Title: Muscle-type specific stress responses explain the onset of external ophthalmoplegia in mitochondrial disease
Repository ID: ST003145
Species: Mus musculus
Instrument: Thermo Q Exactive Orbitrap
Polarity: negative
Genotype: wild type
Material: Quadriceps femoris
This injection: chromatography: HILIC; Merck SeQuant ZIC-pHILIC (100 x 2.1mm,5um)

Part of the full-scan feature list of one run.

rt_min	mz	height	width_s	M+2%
10.94	143.035	4.5e5	18	-
10.94	268.086	4.5e5	7	-
10.94	134.047	4.1e5	14	-
10.94	613.142	4.0e5	6	-
10.94	263.077	3.5e5	13	-
10.94	71.014	3.5e5	20	-
10.96	179.056	1.3e6	19	-
10.96	61.988	1.1e6	49	-
10.98	341.109	3.7e6	16	-
10.98	221.067	9.2e5	16	-
11.00	161.046	3.3e6	23	-
11.00	101.025	6.6e5	22	-
11.00	485.102	3.8e5	7	-
11.02	59.014	2.7e6	37	-
11.02	154.062	1.6e6	23	-
11.04	168.991	1.6e6	9	-
11.04	242.047	5.0e5	12	-
11.04	317.028	3.8e5	6	-
11.06	96.970	1.6e6	9	-
11.06	689.160	8.8e5	7	-
11.08	129.020	4.6e6	9	-
11.08	73.030	1.4e6	7	-
11.08	103.041	4.5e5	21	-
11.08	243.028	3.4e5	9	-
11.10	384.996	5.3e5	17	-
11.10	80.965	4.9e5	124	-
11.10	228.028	4.4e5	14	-
11.12	135.031	1.2e6	5	-
11.12	426.022	8.0e5	13	-
11.12	147.027	7.8e5	11	-
11.13	495.077	9.6e5	9	-
11.13	211.001	4.9e5	13	-
11.15	78.959	2.5e6	6	-
11.15	96.970	1.9e6	6	-
11.15	85.030	5.0e5	34	-
11.15	180.823	2.5e5	6	-
11.17	267.073	4.4e6	10	-
11.17	135.031	2.2e6	8	-
11.17	77.235	1.8e6	9	-
11.19	577.060	7.3e6	10	5
